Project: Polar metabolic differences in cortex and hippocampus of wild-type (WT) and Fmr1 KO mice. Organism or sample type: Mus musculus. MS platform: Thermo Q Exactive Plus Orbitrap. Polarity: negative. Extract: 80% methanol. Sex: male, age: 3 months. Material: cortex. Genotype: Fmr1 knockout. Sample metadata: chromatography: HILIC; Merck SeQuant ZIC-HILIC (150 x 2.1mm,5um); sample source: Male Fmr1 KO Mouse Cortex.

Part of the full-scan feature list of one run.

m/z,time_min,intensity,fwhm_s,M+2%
496.122,4.87,1.1e5,17,-
454.151,4.87,1.0e5,23,-
106.980,4.87,7.9e4,32,-
150.022,4.87,7.6e4,13,-
112.016,4.87,7.0e4,26,-
124.039,4.87,3.6e4,33,-
432.070,4.87,3.5e4,16,-
131.035,4.89,2.2e5,19,-
509.114,4.89,2.0e5,16,-
281.036,4.89,1.6e5,25,-
82.953,4.89,8.8e4,17,-
425.014,4.89,7.6e4,33,6
281.018,4.89,7.2e4,23,-
145.013,4.89,6.9e4,20,-
173.046,4.89,5.5e4,13,-
175.012,4.89,5.3e4,23,-
213.143,4.89,3.4e4,53,-
214.072,4.89,3.3e4,10,-
177.940,4.89,3.1e4,10,-
430.123,4.90,4.0e4,14,-
494.122,4.92,1.3e5,16,-
135.044,4.92,1.3e5,20,-
110.024,4.92,1.3e5,23,-
163.039,4.92,9.5e4,20,-
531.097,4.92,8.6e4,17,-
411.091,4.92,6.6e4,20,-
173.008,4.92,5.8e4,22,-
166.010,4.92,5.3e4,9,-
231.044,4.92,5.3e4,22,-
162.957,4.92,4.8e4,65,-
555.239,4.92,4.6e4,31,-
178.040,4.92,4.1e4,6,-
525.088,4.92,4.0e4,17,-
179.014,4.92,3.7e4,14,-
475.114,4.92,3.4e4,16,-
591.106,4.92,3.3e4,20,-
84.950,4.92,3.2e4,16,-
280.042,4.92,4.0e4,22,-
196.028,4.94,2.0e5,20,-
178.008,4.94,1.3e5,14,-
266.048,4.94,4.6e4,21,-
381.006,4.94,3.3e4,27,-
244.065,4.95,2.0e5,22,-
488.136,4.95,1.5e5,19,-
341.039,4.95,3.2e4,22,-
91.029,4.97,2.5e5,16,-
148.051,4.97,2.0e5,6,-
150.066,4.97,1.5e5,10,-
136.050,4.97,1.4e5,9,-
186.078,4.97,1.1e5,35,-
175.062,4.97,9.4e4,13,-
200.056,4.97,9.0e4,26,-
144.056,4.97,8.7e4,14,-
162.066,4.97,8.3e4,13,-
189.077,4.97,7.8e4,10,-
79.956,4.97,6.4e4,7,-
138.066,4.97,5.7e4,7,-
216.088,4.97,5.6e4,33,-
96.055,4.97,5.4e4,6,-
210.078,4.97,5.2e4,7,-
161.082,4.97,5.2e4,7,-
213.089,4.97,5.1e4,7,-
139.050,4.97,4.8e4,10,-
184.062,4.97,4.7e4,13,-
164.082,4.97,4.1e4,9,-
327.024,4.97,3.6e4,14,-
121.040,4.99,2.4e5,10,-
122.035,4.99,1.2e5,14,-
107.024,4.99,8.0e4,13,-
481.194,4.99,7.4e4,32,-
103.998,4.99,4.9e4,102,-
444.069,4.99,4.8e4,13,-
100.039,4.99,4.1e4,32,-
111.008,4.99,4.1e4,9,-
140.034,4.99,3.2e4,23,-
103.039,5.01,2.3e5,14,-
422.088,5.01,2.0e5,20,-
156.066,5.01,1.3e5,36,-
245.078,5.01,9.3e4,19,-
279.068,5.01,6.5e4,10,-
113.023,5.01,5.3e4,27,-
84.008,5.01,3.6e4,33,-
122.024,5.01,3.6e4,33,-
199.999,5.04,1.1e5,20,-
217.052,5.04,4.4e4,10,-
77.968,5.04,3.7e4,73,-
78.965,5.04,3.6e4,9,-
123.901,5.04,3.5e4,39,-
179.017,5.06,1.3e5,20,-
178.024,5.06,1.2e5,20,-
150.022,5.06,1.2e5,17,-
148.050,5.06,7.5e4,6,-
178.095,5.06,3.6e4,16,-
178.002,5.06,3.1e4,7,-
423.065,5.07,6.0e4,11,-
146.081,5.09,2.4e5,13,-
401.083,5.09,1.6e5,12,-
201.057,5.09,8.7e4,23,-
79.956,5.09,4.2e4,9,-
333.094,5.11,5.8e4,17,-
121.028,5.13,2.7e5,23,-
103.039,5.13,2.5e5,33,-
178.010,5.13,1.0e5,11,-
90.970,5.13,4.4e4,23,-
162.022,5.13,3.5e4,19,-
379.101,5.14,2.3e5,14,-
404.131,5.14,1.0e5,23,-
336.039,5.14,5.3e4,11,-
413.168,5.14,4.1e4,40,-
122.035,5.16,1.1e5,4,-
199.133,5.16,3.7e4,7,-
135.944,5.16,3.6e4,17,-
103.058,5.16,3.4e4,11,-
340.084,5.16,2.5e5,14,-
363.111,5.16,9.6e4,6,-
232.925,5.16,9.1e4,4,-
518.147,5.16,7.6e4,4,-
229.052,5.16,5.3e4,13,-
328.046,5.18,8.6e4,30,-
437.068,5.18,8.5e4,20,-
151.039,5.18,3.7e4,29,-
71.012,5.21,1.6e5,13,-
346.119,5.21,7.1e4,19,-
198.954,5.21,4.5e4,7,-
166.065,5.21,3.5e4,39,-
324.075,5.21,3.4e4,19,-
136.027,5.23,1.2e5,21,-
451.073,5.23,3.9e4,10,-
188.060,5.25,2.8e5,17,-
88.996,5.25,2.1e5,10,-
89.050,5.25,1.9e5,7,-
123.055,5.25,1.7e5,14,-
197.005,5.25,8.9e4,23,-
309.026,5.25,7.7e4,13,-
337.016,5.25,5.4e4,17,-
247.045,5.25,5.2e4,13,-
99.019,5.25,4.8e4,6,-
242.104,5.25,3.9e4,17,-
155.107,5.25,3.5e4,66,-
131.070,5.25,3.2e4,10,-
239.105,5.25,3.1e4,6,-
97.149,5.25,3.1e4,10,-
127.050,5.25,3.1e4,9,-
91.039,5.28,2.0e5,24,-
315.034,5.28,1.5e5,14,-
172.986,5.28,1.0e5,19,-
350.109,5.28,1.0e5,36,-
226.083,5.28,7.1e4,16,-
250.039,5.28,5.4e4,12,-
360.072,5.28,4.2e4,15,-
202.108,5.28,3.8e4,6,-
331.008,5.28,3.3e4,14,-
247.039,5.28,3.1e4,16,-
258.079,5.28,7.1e4,22,-
203.103,5.30,9.1e4,29,-
186.036,5.30,4.6e4,9,-
318.082,5.30,3.4e4,14,-
136.051,5.32,3.3e5,13,-
159.067,5.32,3.2e5,9,-
157.051,5.32,3.2e5,14,-
120.056,5.32,3.2e5,13,-
171.067,5.32,3.2e5,13,-
130.040,5.32,3.1e5,14,-
133.051,5.32,3.0e5,13,-
163.062,5.32,2.9e5,13,-
150.066,5.32,2.8e5,13,-
122.035,5.32,2.8e5,10,-
82.028,5.32,2.7e5,14,-
82.040,5.32,2.5e5,6,-
90.008,5.32,2.5e5,55,-
186.078,5.32,2.3e5,11,-
124.050,5.32,2.0e5,9,-
147.067,5.32,1.9e5,13,-
187.032,5.32,1.9e5,19,-
162.066,5.32,1.9e5,14,-
107.024,5.32,1.8e5,11,-
108.019,5.32,1.8e5,13,-
177.077,5.32,1.8e5,9,-
110.035,5.32,1.7e5,9,-
81.045,5.32,1.6e5,10,-
198.078,5.32,1.6e5,13,-
149.046,5.32,1.6e5,11,-
144.056,5.32,1.5e5,14,-
172.061,5.32,1.4e5,27,-
137.034,5.32,1.4e5,10,-
187.061,5.32,1.4e5,6,-
146.071,5.32,1.2e5,13,-
93.008,5.32,1.2e5,13,-
134.071,5.32,1.2e5,7,-
225.089,5.32,9.7e4,3,-
86.023,5.32,9.5e4,11,-
190.060,5.32,8.6e4,17,-
201.077,5.32,7.1e4,7,-
228.089,5.32,5.4e4,7,-
119.060,5.32,5.2e4,13,-
230.105,5.32,5.1e4,7,-
243.100,5.32,4.9e4,6,-
112.039,5.32,4.8e4,10,-
211.008,5.32,4.6e4,9,-
227.105,5.32,4.2e4,4,-
366.964,5.32,4.0e4,20,-
251.105,5.32,3.9e4,11,-
288.108,5.32,3.7e4,10,-
229.084,5.32,3.4e4,4,-
185.154,5.35,5.2e4,14,-
186.958,5.35,4.8e4,23,-
223.028,5.35,3.5e4,14,-
121.040,5.37,2.9e5,62,-
269.979,5.37,2.6e5,20,-
217.035,5.37,5.6e4,23,-
272.980,5.37,4.8e4,9,-
159.102,5.37,4.4e4,7,-
133.059,5.37,3.9e4,11,-
255.100,5.37,3.4e4,7,-
686.142,5.38,1.6e5,52,-
192.997,5.40,3.3e5,21,-
88.995,5.40,2.6e5,7,-
118.040,5.40,2.5e5,13,-
287.990,5.40,1.4e5,20,-
342.567,5.40,1.1e5,18,-
114.023,5.40,9.1e4,16,-
150.030,5.40,5.6e4,9,-
387.078,5.40,5.1e4,16,-
126.030,5.40,5.0e4,19,-
133.030,5.40,4.9e4,14,-
286.056,5.40,4.3e4,10,-
115.020,5.42,3.3e5,20,-
71.012,5.42,2.6e5,14,-
193.071,5.42,1.7e5,17,-
223.039,5.42,1.5e5,19,-
425.095,5.42,1.1e5,11,-
192.001,5.42,1.0e5,21,-
289.986,5.42,8.5e4,9,-
272.972,5.42,7.2e4,20,-
925.718,5.42,5.1e4,16,-
146.045,5.42,4.0e4,7,-
290.093,5.42,3.1e4,6,-
267.110,5.42,3.8e4,24,-
271.975,5.44,1.0e5,19,-
291.090,5.44,6.2e4,14,-
189.131,5.44,5.2e4,111,-
226.968,5.44,3.9e4,16,-
252.965,5.44,3.4e4,7,-
182.988,5.44,3.3e4,27,-
292.094,5.44,3.3e4,4,-
372.105,5.47,1.1e5,14,-
233.084,5.47,8.9e4,13,-
348.953,5.47,6.0e4,20,-
211.008,5.47,4.2e4,10,-
186.114,5.47,3.3e4,7,-
395.020,5.47,3.1e4,14,-
129.018,5.49,1.8e5,73,-
364.095,5.49,7.3e4,13,-
461.079,5.49,5.8e4,11,-
258.921,5.49,5.0e4,21,-
290.983,5.49,5.0e4,17,-
135.944,5.49,4.3e4,85,-
93.016,5.49,3.5e4,10,-
201.113,5.49,3.1e4,66,-
166.065,5.51,3.4e4,19,-
365.091,5.52,2.6e5,14,-
492.172,5.52,3.9e4,14,-
115.075,5.54,2.6e5,86,-
261.079,5.54,8.0e4,14,-
329.048,5.54,6.7e4,14,-
93.008,5.54,5.2e4,10,-
217.052,5.54,3.5e4,6,-
103.058,5.54,3.4e4,14,-
130.040,5.56,1.6e5,4,-
133.051,5.56,1.0e5,10,-
147.067,5.56,9.9e4,9,-
189.077,5.56,8.8e4,23,-
119.060,5.56,4.5e4,6,-
470.190,5.56,4.5e4,16,-
183.067,5.56,4.5e4,7,-
146.035,5.56,4.2e4,10,-
213.089,5.56,4.2e4,9,-
200.093,5.56,3.9e4,7,-
366.095,5.56,3.7e4,14,-
760.253,5.56,3.6e4,11,-
235.039,5.59,2.4e5,17,-
129.018,5.59,2.1e5,6,-
738.272,5.59,5.5e4,11,-
192.033,5.59,3.6e4,20,-
247.063,5.59,6.7e4,10,-
307.105,5.59,4.6e4,16,-
152.001,5.61,3.2e5,16,-
124.050,5.61,9.2e4,14,-
138.066,5.61,6.3e4,10,-
290.059,5.61,5.4e4,32,-
281.089,5.61,4.9e4,15,-
114.018,5.61,4.3e4,9,-
164.046,5.61,4.2e4,7,-
134.071,5.61,3.6e4,6,-
110.023,5.61,3.5e4,6,-
196.072,5.63,1.1e5,24,-
130.040,5.63,1.0e5,6,-
231.098,5.63,6.3e4,19,-
579.119,5.63,5.6e4,33,-
201.051,5.63,4.1e4,17,-
126.030,5.63,3.6e4,65,-
184.062,5.63,3.4e4,7,-
131.070,5.63,3.2e4,10,-
270.081,5.66,4.0e4,17,-
287.125,5.66,3.9e4,27,-
151.050,5.66,3.7e4,27,-
351.056,5.66,3.5e4,14,-
208.072,5.68,6.8e4,22,-
89.032,5.68,6.4e4,13,-
237.091,5.71,1.5e5,23,-
86.023,5.71,5.2e4,36,-
418.129,5.71,4.6e4,42,-
305.030,5.71,7.0e4,31,-
505.173,5.71,4.9e4,17,-
267.101,5.71,3.1e4,24,-
120.056,5.73,1.9e5,30,-
121.051,5.73,1.8e5,22,-
171.067,5.73,1.5e5,24,-
118.040,5.73,1.5e5,23,-
105.045,5.73,1.3e5,23,-
159.067,5.73,1.2e5,22,-
135.035,5.73,4.7e4,10,-
138.066,5.73,4.5e4,16,-
110.024,5.73,3.2e4,16,-
331.073,5.73,4.7e4,17,-
83.024,5.75,3.0e5,26,-
145.051,5.75,2.8e5,22,-
131.035,5.75,1.9e5,17,-
148.051,5.75,1.6e5,10,-
130.040,5.75,1.5e5,6,-
82.028,5.75,1.4e5,50,-
122.035,5.75,1.2e5,10,-
136.051,5.75,1.2e5,22,-
147.067,5.75,9.1e4,12,-
81.044,5.75,8.6e4,30,-
146.071,5.75,7.1e4,30,-
93.008,5.75,6.4e4,10,-
135.025,5.75,5.5e4,6,-
171.013,5.75,5.2e4,17,-
103.998,5.75,4.4e4,143,-
190.073,5.75,4.1e4,9,-
164.082,5.75,4.1e4,19,-
848.202,5.75,3.9e4,19,-
96.008,5.75,3.9e4,10,-
99.019,5.75,3.7e4,10,-
210.078,5.75,3.7e4,16,-
74.989,5.75,3.7e4,10,-
111.055,5.75,3.6e4,11,-
84.008,5.75,3.2e4,19,-
166.061,5.75,3.1e4,9,-
308.081,5.76,7.6e4,24,-
396.116,5.78,3.1e5,22,-
90.008,5.78,2.1e5,24,-
91.029,5.78,2.0e5,22,-
558.140,5.78,1.6e5,20,-
157.051,5.78,1.5e5,23,-
134.035,5.78,1.5e5,23,-
478.162,5.78,1.4e5,29,-
107.024,5.78,9.4e4,22,-
149.046,5.78,8.8e4,27,-
137.035,5.78,7.4e4,11,-
182.049,5.78,6.1e4,19,-
95.024,5.78,6.0e4,23,-
97.039,5.78,5.1e4,9,-
173.046,5.78,5.1e4,20,-
170.020,5.78,5.0e4,16,-
96.055,5.78,4.8e4,20,-
202.073,5.78,4.7e4,9,-
113.034,5.78,4.2e4,20,-
196.062,5.78,3.8e4,9,-
152.046,5.78,3.8e4,9,-
129.018,5.80,3.0e5,14,-
267.062,5.80,2.0e5,17,-
573.111,5.80,1.0e5,22,-
847.201,5.80,9.5e4,22,-
542.144,5.80,9.1e4,19,-
357.089,5.80,9.1e4,30,-
825.219,5.80,7.3e4,20,-
247.046,5.80,4.8e4,18,-
590.196,5.80,4.4e4,19,-
267.050,5.80,4.4e4,20,-
268.061,5.80,3.5e4,4,-
293.070,5.81,5.1e4,22,-
559.142,5.81,3.2e4,26,-
121.028,5.83,2.8e5,6,-
322.114,5.83,1.4e5,24,-
803.237,5.83,8.0e4,16,-
267.118,5.83,6.1e4,3,-
100.039,5.83,5.1e4,46,-
365.051,5.83,4.4e4,20,-
150.039,5.83,3.8e4,20,-
173.117,5.83,3.2e4,19,-
162.066,5.85,9.1e4,22,-
139.050,5.85,6.2e4,29,-
135.025,5.85,4.8e4,9,-
294.993,5.87,6.3e4,31,-
150.016,5.87,5.2e4,36,-
176.056,5.87,5.0e4,22,-
128.039,5.87,4.4e4,19,-
103.058,5.87,3.3e4,14,-
